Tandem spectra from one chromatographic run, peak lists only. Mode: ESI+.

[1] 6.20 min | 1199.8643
410.326: 7; 415.280: 97; 416.284: 25; 433.291: 17; 785.596: 5; 786.598: 6; 807.576: 100; 808.579: 54; 809.582: 14

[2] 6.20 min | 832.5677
299.257: 61; 300.262: 11; 379.223: 7; 422.265: 24; 423.270: 4; 440.275: 100; 441.279: 21

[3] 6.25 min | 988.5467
208.061: 13; 337.251: 8; 355.264: 6; 462.264: 69; 463.268: 19; 464.269: 8; 480.278: 55; 481.279: 16; 482.278: 9; 494.319: 11; 498.286: 100; 499.286: 38; 500.287: 11; 516.302: 15; 517.295: 5; 596.257: 11

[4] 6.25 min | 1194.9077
357.277: 8; 375.286: 5; 408.309: 40; 409.312: 11; 410.324: 22; 411.327: 5; 413.263: 100; 414.266: 20; 415.278: 36; 433.288: 6; 785.587: 11; 786.593: 6; 805.560: 12; 807.569: 22; 808.573: 6

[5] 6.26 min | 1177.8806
357.277: 100; 358.280: 26; 373.271: 6; 375.287: 48; 376.290: 14; 393.300: 6; 767.580: 8; 783.574: 15; 784.577: 10; 785.589: 79; 786.594: 40; 787.598: 11

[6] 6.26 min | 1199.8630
413.265: 100; 414.268: 27; 415.279: 74; 416.282: 20; 433.288: 15; 805.557: 15; 806.563: 8; 807.572: 55; 808.577: 28; 809.577: 9

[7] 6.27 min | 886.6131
104.111: 6; 184.075: 10; 494.321: 100; 495.324: 26; 496.331: 4

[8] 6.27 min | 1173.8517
357.276: 100; 358.279: 21; 373.272: 8; 375.286: 46; 376.291: 9; 393.296: 4; 767.579: 5; 783.578: 15; 784.582: 8; 785.591: 41; 786.595: 18

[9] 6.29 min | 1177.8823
357.276: 100; 358.283: 29; 373.276: 5; 375.288: 52; 376.291: 11; 393.299: 4; 767.583: 7; 783.575: 9; 784.583: 5; 785.590: 59; 786.599: 26; 787.601: 8

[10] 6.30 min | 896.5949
104.111: 17; 361.271: 7; 445.231: 10; 502.325: 6; 504.304: 100; 505.307: 29; 506.314: 4

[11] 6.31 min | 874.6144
104.111: 7; 184.076: 11; 478.292: 6; 479.297: 4; 482.321: 100; 483.325: 28; 484.325: 5

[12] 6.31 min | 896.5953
104.110: 10; 361.275: 7; 445.233: 12; 446.234: 4; 502.320: 6; 504.305: 100; 505.310: 21; 506.316: 7

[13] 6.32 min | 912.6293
104.110: 5; 184.075: 100; 185.081: 9; 516.308: 15; 517.304: 7; 518.313: 6; 520.337: 97; 521.340: 22; 522.345: 5

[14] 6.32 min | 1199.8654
192.069: 5; 413.266: 70; 414.266: 16; 415.281: 100; 416.284: 30; 417.289: 5; 433.289: 15; 434.294: 13; 805.558: 13; 807.575: 64; 808.574: 35; 809.581: 12; 810.580: 5

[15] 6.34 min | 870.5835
306.276: 4; 337.272: 51; 338.275: 11; 460.280: 17; 461.281: 5; 478.291: 100; 479.295: 27; 482.324: 22

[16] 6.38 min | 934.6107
104.112: 8; 483.245: 9; 542.320: 100; 543.324: 29; 544.336: 17

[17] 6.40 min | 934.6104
104.111: 9; 483.246: 10; 520.337: 4; 542.319: 100; 543.322: 27; 544.333: 22; 545.340: 6

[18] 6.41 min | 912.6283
104.112: 11; 184.074: 18; 520.337: 100; 521.342: 30; 522.345: 6; 542.319: 7

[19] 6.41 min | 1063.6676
106.052: 6; 136.074: 8; 187.115: 6; 454.287: 5; 466.298: 6; 478.285: 7; 479.315: 7; 483.248: 7; 520.338: 100; 521.348: 22; 522.338: 6; 542.239: 7; 542.316: 58; 543.328: 27; 544.338: 53; 545.336: 17; 566.329: 13; 568.333: 9; 590.320: 11; 591.326: 7; 604.319: 11; 643.343: 6

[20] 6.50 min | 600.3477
92.054: 5; 106.070: 10; 122.064: 50; 124.081: 6; 134.062: 16; 140.072: 25; 152.072: 39; 170.083: 11; 188.092: 100; 189.095: 11; 202.026: 7; 206.103: 14; 220.038: 45; 221.043: 8; 228.152: 5; 266.284: 7; 276.061: 42; 438.301: 7; 498.293: 6; 516.307: 69; 517.312: 17; 518.318: 5

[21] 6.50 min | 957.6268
184.075: 85; 185.078: 6; 496.337: 100; 497.340: 24; 498.345: 5; 518.322: 6; 519.324: 5

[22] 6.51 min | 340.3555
95.087: 4; 109.077: 3; 115.058: 3; 137.101: 2; 141.074: 2; 151.056: 3; 184.177: 3; 184.210: 6; 186.223: 25; 190.969: 3; 198.188: 8; 200.202: 29; 201.202: 5; 229.161: 3; 244.953: 3; 246.992: 4; 340.355: 100

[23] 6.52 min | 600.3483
110.062: 6; 122.064: 40; 123.069: 8; 134.060: 7; 140.073: 24; 152.072: 32; 170.084: 10; 188.092: 100; 189.100: 8; 206.103: 17; 220.037: 52; 250.044: 10; 266.285: 11; 276.062: 54; 277.062: 9; 338.250: 7; 462.264: 9; 463.263: 9; 498.301: 8; 516.305: 59; 517.309: 15; 518.311: 9

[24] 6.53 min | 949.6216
184.074: 78; 313.273: 5; 454.292: 8; 476.269: 4; 496.338: 100; 497.339: 25; 498.260: 6; 518.320: 11

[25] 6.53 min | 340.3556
105.073: 5; 107.090: 4; 120.093: 4; 126.101: 6; 167.072: 5; 175.163: 5; 186.193: 4; 186.220: 30; 187.222: 6; 198.187: 14; 200.201: 52; 201.211: 11; 285.151: 4; 293.229: 5; 340.353: 100

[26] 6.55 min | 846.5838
142.030: 5; 282.274: 5; 313.271: 75; 314.275: 11; 393.237: 8; 436.280: 25; 437.282: 10; 454.291: 100; 455.294: 36; 456.291: 4; 459.246: 6; 518.312: 17

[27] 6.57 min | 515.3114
104.111: 33; 146.984: 5; 313.272: 5; 459.247: 100; 460.250: 6

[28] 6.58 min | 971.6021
104.111: 12; 184.078: 16; 459.243: 4; 496.338: 100; 497.342: 32; 518.261: 5; 518.319: 70; 519.322: 22

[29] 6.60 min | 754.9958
104.112: 15; 184.073: 7; 459.246: 13; 496.337: 92; 497.340: 23; 518.320: 100; 519.324: 30; 520.325: 4

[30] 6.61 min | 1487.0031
104.111: 4; 445.167: 4; 496.336: 69; 497.259: 5; 497.341: 18; 518.318: 10; 991.668: 100; 992.678: 43; 993.610: 5; 993.673: 16; 1013.672: 6; 1014.663: 8; 1017.693: 6; 1485.483: 7

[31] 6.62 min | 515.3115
104.111: 30; 146.984: 5; 313.274: 6; 459.246: 100; 460.250: 5

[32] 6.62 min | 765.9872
104.111: 12; 105.116: 6; 184.075: 4; 459.244: 9; 496.344: 12; 518.320: 100; 519.321: 30

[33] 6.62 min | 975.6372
104.111: 13; 184.074: 19; 356.192: 5; 459.242: 6; 478.325: 4; 488.257: 10; 496.338: 100; 497.343: 25; 518.318: 41; 519.316: 8; 522.356: 6; 559.303: 5

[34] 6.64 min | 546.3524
104.112: 18; 146.983: 24; 184.074: 100; 185.079: 6; 339.287: 16; 340.291: 4; 485.258: 4; 546.356: 6

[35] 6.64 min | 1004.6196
104.111: 8; 184.073: 10; 496.338: 100; 497.341: 17; 498.343: 5; 518.319: 16; 519.322: 7; 522.356: 5

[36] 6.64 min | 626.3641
86.065: 7; 104.106: 6; 106.068: 12; 122.063: 38; 134.061: 10; 140.074: 36; 152.074: 36; 153.079: 6; 170.081: 13; 188.093: 100; 189.095: 6; 206.103: 11; 220.037: 48; 250.052: 6; 276.063: 40; 306.073: 8; 464.320: 6; 524.308: 5; 542.319: 50; 543.326: 15; 544.326: 10; 572.344: 6

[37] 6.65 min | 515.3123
104.111: 30; 146.983: 6; 459.246: 100; 460.248: 7

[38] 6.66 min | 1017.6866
104.111: 22; 184.074: 69; 185.078: 6; 459.248: 9; 496.338: 100; 497.342: 28; 498.346: 9; 518.319: 79; 519.323: 26; 520.329: 11; 522.356: 70; 523.357: 19; 524.361: 5; 544.333: 12; 1013.651: 8; 1014.658: 6; 1017.692: 24

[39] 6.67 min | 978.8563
488.253: 5; 496.338: 100; 497.340: 35; 498.345: 7; 518.320: 18; 519.323: 5

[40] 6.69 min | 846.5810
104.112: 25; 438.295: 6; 459.245: 22; 518.318: 100; 519.326: 27

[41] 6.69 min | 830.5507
104.112: 15; 420.282: 5; 438.298: 36; 439.298: 6; 459.247: 27; 460.250: 5; 502.286: 4; 518.321: 100; 519.326: 28; 520.325: 5

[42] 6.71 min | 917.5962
339.288: 46; 340.290: 11; 419.256: 4; 438.297: 50; 439.301: 17; 462.295: 23; 463.298: 5; 480.307: 100; 481.310: 26; 482.358: 20; 483.362: 5; 522.356: 6

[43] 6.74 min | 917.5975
104.112: 12; 184.073: 12; 284.291: 5; 308.300: 9; 339.290: 54; 340.304: 8; 420.281: 7; 438.297: 58; 439.299: 14; 440.311: 6; 460.277: 5; 462.297: 32; 480.306: 100; 481.310: 24; 482.308: 5; 482.360: 47; 483.361: 13; 518.324: 5; 522.356: 80; 523.360: 35; 544.335: 29; 545.348: 6

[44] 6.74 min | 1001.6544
104.111: 4; 184.076: 6; 480.344: 11; 482.357: 13; 522.353: 100; 523.358: 29; 524.359: 5; 544.336: 8

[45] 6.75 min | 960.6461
104.111: 4; 184.074: 8; 480.340: 13; 522.353: 100; 523.356: 28; 524.362: 5

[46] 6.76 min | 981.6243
104.111: 18; 184.080: 8; 356.191: 5; 480.339: 6; 483.366: 5; 485.259: 13; 488.249: 10; 496.334: 19; 497.345: 10; 498.345: 6; 502.315: 22; 503.328: 6; 504.342: 5; 518.315: 9; 522.351: 36; 523.354: 19; 524.361: 6; 544.335: 100; 545.338: 43; 546.352: 8; 559.294: 7; 672.387: 5

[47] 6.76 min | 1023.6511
104.109: 7; 438.292: 6; 439.297: 5; 480.340: 8; 481.338: 5; 496.338: 9; 497.350: 5; 502.323: 7; 504.342: 5; 518.323: 7; 522.350: 31; 523.358: 10; 544.333: 100; 545.336: 29; 546.342: 9; 1019.692: 6

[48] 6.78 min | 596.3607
86.100: 7; 104.113: 25; 122.062: 22; 125.002: 10; 140.071: 20; 158.084: 32; 176.092: 21; 184.074: 100; 208.067: 10; 220.039: 41; 241.192: 7; 276.063: 24; 319.241: 9; 320.240: 6; 337.249: 30; 338.254: 6; 339.289: 7; 462.266: 18; 463.270: 12; 542.328: 20; 543.322: 8; 596.356: 5

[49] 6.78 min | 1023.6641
104.111: 20; 184.074: 7; 185.086: 5; 438.299: 4; 480.345: 6; 485.266: 9; 496.338: 16; 497.332: 12; 502.288: 6; 502.323: 18; 518.318: 8; 522.357: 39; 523.356: 11; 544.334: 100; 545.341: 34; 546.349: 8; 1023.657: 6

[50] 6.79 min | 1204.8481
438.301: 5; 480.342: 11; 485.256: 5; 502.307: 11; 520.340: 5; 522.356: 20; 523.356: 12; 544.335: 100; 545.337: 28; 546.336: 10

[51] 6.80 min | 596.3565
104.112: 35; 110.065: 15; 122.063: 31; 140.072: 41; 146.062: 24; 158.081: 92; 174.056: 20; 176.090: 30; 184.073: 100; 213.162: 14; 220.038: 58; 227.144: 25; 276.063: 30; 277.061: 15; 319.241: 22; 337.255: 50; 338.257: 18; 462.263: 67; 463.267: 21; 481.278: 15; 535.289: 18; 542.320: 48

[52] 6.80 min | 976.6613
104.111: 24; 184.074: 13; 339.289: 5; 356.192: 5; 480.299: 6; 480.342: 13; 482.357: 4; 485.264: 9; 488.262: 7; 488.311: 4; 496.335: 58; 497.343: 14; 502.328: 9; 510.352: 8; 518.319: 13; 522.353: 42; 523.364: 12; 544.337: 100; 545.336: 32

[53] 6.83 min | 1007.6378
104.112: 28; 184.070: 10; 185.081: 7; 339.293: 5; 419.259: 5; 485.264: 11; 496.330: 9; 518.314: 7; 522.352: 100; 523.356: 34; 524.294: 5; 524.364: 8; 544.333: 87; 545.274: 5; 545.338: 29; 546.348: 8; 572.366: 10

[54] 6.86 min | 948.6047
104.109: 7; 310.308: 6; 443.248: 10; 446.300: 10; 464.311: 100; 465.315: 20; 466.314: 4; 480.338: 6; 481.349: 6; 482.349: 5; 486.292: 75; 487.299: 14; 518.318: 4; 544.334: 21; 545.336: 11

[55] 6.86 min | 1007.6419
104.112: 15; 184.072: 15; 438.298: 5; 464.311: 16; 485.269: 13; 486.286: 7; 496.346: 5; 502.329: 5; 504.354: 4; 508.364: 4; 518.319: 13; 522.353: 44; 523.357: 24; 530.354: 16; 531.361: 4; 532.338: 6; 544.334: 100; 545.336: 30; 546.336: 10; 548.371: 5; 572.373: 7; 573.401: 4

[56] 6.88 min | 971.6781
104.110: 8; 184.075: 8; 464.311: 11; 486.292: 7; 507.269: 8; 508.275: 6; 508.374: 50; 509.379: 16; 510.354: 100; 511.356: 25

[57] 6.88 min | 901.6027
104.111: 16; 120.084: 13; 196.092: 6; 198.053: 8; 229.113: 8; 263.142: 7; 284.302: 12; 310.316: 27; 311.315: 8; 438.293: 54; 439.294: 24; 440.318: 11; 464.313: 100; 465.309: 20; 466.317: 9; 473.269: 7; 508.360: 8; 510.351: 11; 530.366: 14; 532.333: 27; 533.331: 15; 544.346: 8

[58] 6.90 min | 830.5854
104.111: 38; 471.282: 15; 473.261: 32; 474.266: 8; 530.356: 33; 531.355: 15; 532.334: 100; 533.338: 30; 534.341: 6

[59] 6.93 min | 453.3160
97.107: 13; 98.987: 15; 107.091: 6; 115.041: 21; 123.048: 7; 123.125: 8; 131.088: 5; 133.105: 5; 137.064: 8; 142.029: 9; 150.065: 10; 158.097: 6; 159.120: 6; 161.134: 5; 178.089: 8; 201.159: 5; 247.178: 6; 280.298: 44; 281.301: 8; 298.307: 7; 313.276: 8; 453.315: 100

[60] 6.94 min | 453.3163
85.090: 7; 98.988: 8; 115.040: 17; 137.062: 18; 149.062: 7; 155.011: 25; 158.063: 7; 173.099: 9; 184.074: 12; 215.177: 7; 246.993: 7; 280.269: 8; 280.300: 25; 280.340: 7; 281.296: 20; 298.307: 19; 313.265: 13; 322.304: 8; 361.271: 11; 362.277: 10; 413.247: 8; 453.314: 100

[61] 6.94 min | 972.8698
175.116: 21; 246.156: 36; 317.192: 35; 356.194: 17; 431.238: 52; 464.312: 100; 486.292: 34; 488.254: 69; 489.256: 26; 506.357: 46; 507.262: 42; 507.357: 23; 508.374: 37; 510.357: 85; 511.363: 24; 518.314: 19; 522.343: 15; 544.334: 75; 548.375: 16; 559.292: 32; 570.339: 12; 672.377: 22

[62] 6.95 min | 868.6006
104.112: 32; 313.274: 5; 464.310: 13; 465.304: 4; 485.269: 5; 511.278: 28; 512.281: 16; 544.350: 6; 570.351: 100; 571.355: 20; 572.360: 10; 734.452: 4

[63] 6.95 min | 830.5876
104.112: 30; 105.115: 11; 149.062: 7; 184.071: 7; 447.218: 6; 469.264: 7; 470.271: 11; 471.285: 20; 473.266: 43; 474.261: 15; 508.293: 6; 528.296: 6; 528.345: 25; 529.261: 9; 529.344: 22; 530.358: 38; 531.263: 7; 531.367: 10; 532.336: 100; 533.281: 7; 533.336: 30; 828.560: 7

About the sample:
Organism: Mus musculus
MS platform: maXis 4G
Extract: methanol-water (7:3)
Treatment: taurocholic acid gavage
Material: caecum
Title: Bile acids gavage experiment
Tags: bile acids, mice
Repository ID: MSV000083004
